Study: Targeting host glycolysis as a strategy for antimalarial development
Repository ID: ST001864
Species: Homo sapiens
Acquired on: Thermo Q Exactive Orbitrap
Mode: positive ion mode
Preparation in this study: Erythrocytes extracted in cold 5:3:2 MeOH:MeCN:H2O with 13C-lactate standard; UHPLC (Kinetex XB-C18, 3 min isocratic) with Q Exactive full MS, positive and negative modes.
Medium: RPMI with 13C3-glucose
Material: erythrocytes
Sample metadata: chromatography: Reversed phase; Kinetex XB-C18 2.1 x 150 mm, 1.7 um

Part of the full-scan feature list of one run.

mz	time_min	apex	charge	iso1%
112.967	2.37	1.1e5	-	-
204.967	2.37	9.2e4	-	-
275.889	2.37	8.8e4	-	-
181.159	2.37	7.2e4	-	-
115.059	2.37	7.0e4	-	-
170.012	2.37	5.8e4	-	-
178.058	2.37	5.7e4	-	-
122.020	2.40	1.1e5	-	-
142.098	2.40	7.0e4	-	-
326.057	2.41	2.4e5	-	-
108.959	2.41	6.9e4	-	-
161.060	2.41	6.0e4	-	-
131.086	2.41	5.7e4	-	-
156.077	2.41	5.2e4	-	-
484.117	2.42	8.4e4	-	-
258.887	2.42	7.6e4	-	-
181.086	2.42	7.0e4	-	-
185.984	2.42	6.8e4	-	-
79.055	2.42	6.7e4	-	-
143.070	2.42	5.8e4	-	-
145.955	2.43	1.4e5	-	-
158.003	2.43	8.2e4	-	-
85.041	2.43	7.7e4	-	-
116.002	2.43	6.8e4	-	-
149.045	2.43	6.7e4	-	-
334.042	2.45	1.1e5	-	-
317.115	2.46	2.0e5	-	-
303.058	2.46	1.5e5	-	-
159.965	2.46	1.1e5	-	-
120.981	2.46	9.2e4	-	-
165.983	2.46	8.9e4	-	-
195.994	2.46	8.5e4	-	-
311.544	2.46	8.4e4	-	-
241.216	2.46	8.1e4	-	-
666.070	2.46	8.0e4	-	-
161.012	2.46	7.9e4	-	-
150.014	2.46	7.3e4	-	-
180.947	2.46	6.8e4	-	-
164.071	2.46	6.6e4	-	-
191.082	2.46	6.5e4	-	-
392.287	2.46	6.4e4	-	-
144.081	2.46	6.1e4	-	-
100.113	2.46	6.0e4	-	-
144.957	2.46	5.9e4	-	-
201.123	2.46	5.9e4	-	-
128.020	2.46	5.7e4	-	-
117.960	2.47	1.8e5	-	-
108.001	2.47	9.7e4	-	-
335.043	2.47	7.4e4	-	-
137.071	2.47	7.0e4	-	-
103.051	2.47	5.3e4	-	-
236.939	2.48	9.0e4	-	-
84.064	2.48	8.6e4	-	-
100.012	2.48	8.4e4	-	-
156.066	2.48	7.1e4	-	-
120.056	2.48	6.4e4	-	-
144.982	2.49	9.8e4	-	-
103.059	2.49	5.4e4	-	-
184.961	2.50	7.1e4	-	-
98.014	2.51	1.2e5	-	-
101.509	2.51	7.5e4	-	-
149.117	2.51	6.4e4	-	-
79.520	2.53	6.6e4	-	-
179.972	2.53	6.1e4	-	-
156.966	2.54	2.1e5	-	-
116.967	2.54	1.9e5	-	-
163.965	2.54	1.7e5	-	-
217.957	2.54	1.4e5	-	-
202.988	2.54	9.3e4	-	-
120.024	2.54	9.2e4	-	-
372.101	2.54	9.0e4	-	-
245.079	2.54	8.4e4	-	-
129.055	2.54	8.1e4	-	-
223.988	2.54	7.7e4	-	-
152.074	2.54	7.1e4	-	-
180.066	2.54	5.6e4	-	-
91.028	2.55	1.1e5	-	-
181.951	2.55	7.6e4	-	-
159.084	2.55	7.4e4	-	-
158.972	2.55	7.1e4	-	-
159.065	2.55	7.0e4	-	-
142.098	2.55	6.2e4	-	-
125.964	2.56	1.0e5	-	-
82.538	2.56	6.0e4	-	-
133.105	2.58	5.8e4	-	-
74.063	2.59	7.4e4	-	-
169.159	2.59	6.0e4	-	-
131.123	2.60	7.7e4	-	-
419.315	2.60	7.7e4	-	-
156.066	2.60	6.4e4	-	-
377.263	2.60	6.0e4	-	-
255.232	2.61	7.5e4	-	-
112.018	2.64	2.0e5	-	-
100.015	2.64	1.9e5	-	-
275.915	2.64	1.1e5	-	-
130.123	2.64	6.9e4	-	-
183.113	2.64	5.7e4	-	-
238.952	2.66	1.2e5	-	-
100.080	2.66	5.9e4	-	-
195.138	2.66	5.8e4	-	-
291.907	2.67	2.0e5	-	-
215.936	2.67	1.4e5	-	-
198.909	2.67	1.1e5	-	-
233.922	2.67	1.1e5	-	-
205.927	2.67	8.5e4	-	-
239.936	2.67	8.4e4	-	-
190.963	2.67	8.4e4	-	-
229.928	2.67	8.1e4	-	-
126.066	2.67	7.1e4	-	-
175.942	2.67	6.6e4	-	-
163.148	2.67	6.6e4	-	-
99.532	2.68	1.6e5	-	-
86.033	2.68	7.4e4	-	-
207.159	2.69	6.1e4	-	-
183.081	2.69	5.6e4	-	-
275.935	2.70	2.5e5	-	-
195.931	2.70	2.1e5	-	-
223.963	2.70	1.5e5	-	-
261.037	2.70	1.4e5	-	-
267.883	2.70	1.3e5	-	-
252.944	2.70	1.2e5	-	-
445.826	2.70	1.2e5	-	-
129.055	2.70	9.1e4	-	-
186.076	2.70	8.9e4	-	-
185.901	2.70	8.6e4	-	-
197.926	2.70	7.8e4	-	-
252.919	2.71	2.4e5	-	-
187.917	2.71	2.1e5	-	-
136.931	2.71	1.9e5	-	-
196.961	2.71	1.6e5	-	-
332.885	2.71	1.5e5	-	-
268.891	2.71	1.1e5	-	-
228.943	2.71	8.2e4	-	-
295.878	2.71	7.6e4	-	-
419.315	2.71	6.4e4	-	-
290.899	2.72	1.7e5	-	-
347.850	2.72	1.3e5	-	-
293.907	2.72	1.2e5	-	-
348.857	2.72	1.0e5	-	-
430.862	2.72	8.2e4	-	-
200.947	2.72	6.9e4	-	-
214.945	2.72	6.0e4	-	-
234.957	2.73	2.6e5	-	-
140.011	2.73	2.2e5	-	-
245.629	2.73	7.6e4	-	-
355.855	2.73	7.3e4	-	-
159.084	2.74	6.8e4	-	-
158.003	2.75	6.3e4	-	-
75.058	2.75	5.1e4	-	-
191.082	2.76	6.5e4	-	-
195.993	2.76	6.4e4	-	-
172.097	2.76	6.0e4	-	-
183.174	2.76	6.0e4	-	-
115.059	2.77	5.3e4	-	-
105.037	2.80	1.4e5	-	-
229.907	2.80	1.3e5	-	-
103.055	2.80	6.9e4	-	-
352.117	2.82	8.9e4	-	-
383.826	2.83	8.9e4	-	-
173.021	2.83	7.6e4	-	-
246.910	2.83	6.1e4	-	-
75.058	2.83	6.1e4	-	-
164.071	2.84	7.1e4	-	-
206.891	2.85	7.0e4	-	-
263.053	2.86	8.6e4	-	-
129.055	2.87	9.0e4	-	-
131.123	2.87	6.8e4	-	-
204.087	2.87	5.4e4	-	-
142.123	2.89	4.7e4	-	-
155.118	2.91	4.5e4	-	-
129.055	2.92	8.7e4	-	-
